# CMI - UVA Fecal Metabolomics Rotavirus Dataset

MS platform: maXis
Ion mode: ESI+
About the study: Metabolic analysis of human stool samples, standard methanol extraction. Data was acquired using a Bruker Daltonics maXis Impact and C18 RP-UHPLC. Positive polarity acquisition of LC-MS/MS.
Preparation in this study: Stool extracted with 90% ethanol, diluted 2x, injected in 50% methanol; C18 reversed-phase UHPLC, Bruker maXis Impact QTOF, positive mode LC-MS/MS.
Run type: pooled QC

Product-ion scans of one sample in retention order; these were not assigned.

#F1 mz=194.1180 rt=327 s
>33%: 135.0448; 194.1197. 8-33%: 97.9911; 107.0536; 154.9680; 176.1171; 184.9530. <8%: 84.9619; 87.0818; 95.0481; 107.0876; 114.8978; 118.9464; 125.9135; 129.0219; 134.9449; 137.1344; 138.0569; 148.0092; 150.8965; 151.0755; 153.0244; 154.1196; 159.0132; 167.0695; 174.9920; 176.8944; 190.9597.

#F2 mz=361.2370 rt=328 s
>33%: 361.2345. 8-33%: 113.0632; 157.1059; 177.1143; 252.1991; 338.9863. <8%: 77.0055; 128.9016; 128.9854; 133.0343; 134.0628; 141.0908; 149.9443; 150.0177; 177.0260; 181.0796; 184.8870; 189.1095; 212.9933; 237.0296; 245.1615; 246.2147; 248.1035; 249.2522; 268.9745; 275.0432; 283.8399; 323.1449.

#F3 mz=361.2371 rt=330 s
>33%: 361.2350. 8-33%: 87.9529; 105.0594; 123.0906; 132.9630; 138.9183; 155.0741; 163.0782; 170.9685; 185.9290; 230.8179; 281.2917; 299.9235; 303.7780; 318.2083; 321.0521; 324.9139; 340.1016; 341.2410. <8%: 179.0136; 245.8818; 252.8703; 330.2511; 341.0787.

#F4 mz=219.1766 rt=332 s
>33%: 219.1752. 8-33%: 133.0982; 140.9656; 146.1108; 153.9366; 160.9521; 162.0902; 166.9827; 171.9521; 176.9614; 186.9997; 194.9752; 216.0659. <8%: 95.0496; 97.9917; 135.9582; 137.9225; 155.9350; 161.1352; 203.1433; 215.0636.

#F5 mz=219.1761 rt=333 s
>33%: 219.1768. 8-33%: 102.0926; 105.0666; 116.0011; 135.0796; 137.9921; 138.8454; 146.9966; 147.0455; 158.9847; 160.9951; 166.9509; 173.0128; 198.9091; 215.0287. <8%: 94.9017; 98.0655; 108.0421; 119.0878; 120.9105; 129.0650; 133.9682; 135.1116; 138.8816; 193.0356; 203.1414.

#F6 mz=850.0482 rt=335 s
>33%: 808.0026. 8-33%: 675.9856; 809.0060; 850.0460. <8%: 227.9270; 245.9365.

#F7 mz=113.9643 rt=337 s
>33%: 108.0120; 113.9636. 8-33%: 75.9482; 80.9284; 90.9468; 97.9949; 99.0111; 106.0159.

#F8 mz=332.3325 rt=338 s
>33%: 332.3358. 8-33%: 91.0558; 129.0554; 138.9555; 145.0918; 204.9379; 233.1896; 265.8770; 266.9596; 275.2475; 275.9731; 278.8813; 288.8396; 292.0657; 294.0462; 323.7843. <8%: 114.9529; 131.0908; 154.0054; 166.8689; 214.0461; 276.8664; 278.2403; 280.8175; 286.9355; 292.8993; 300.0545; 307.1845.

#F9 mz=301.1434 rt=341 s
>33%: 77.0055; 301.1445. 8-33%: 80.9495; 96.8970; 139.0732; 139.1126; 150.9830; 167.9560; 173.1315; 183.1401; 205.1953; 212.2365; 221.0326; 241.9798; 253.0789; 275.1397; 283.1226; 299.3554. <8%: 84.9592; 153.1558; 163.0263; 183.9492; 193.0404; 245.0734; 260.9194; 289.2192.

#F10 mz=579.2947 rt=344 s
>33%: 301.1432. 8-33%: 86.0958; 100.9494; 114.9214; 129.0635; 156.0783; 179.1058; 215.0881; 224.8630; 236.1467; 265.2428; 284.9755; 293.2391; 295.7495; 307.2300; 307.8387; 317.3319; 349.9021; 488.7770; 499.8624; 501.0350; 511.7710; 528.6683; 535.1437; 538.8440; 562.2057; 565.5913. <8%: 303.1537.

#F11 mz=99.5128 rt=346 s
>33%: 79.0002; 87.0040; 88.0042; 96.0105; 97.0099; 97.0306; 98.0095. 8-33%: 79.0173; 88.0255; 89.0039; 93.9449; 96.8901. <8%: 77.9986; 84.9945; 85.0242; 87.0499; 89.9378; 93.0629; 94.0275.

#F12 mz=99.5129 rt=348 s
>33%: 87.0044; 97.0109. 8-33%: 77.9988; 88.0030; 88.0239; 96.0096; 98.0080. <8%: 78.9984; 79.0159; 81.0438; 89.9981; 96.9896.
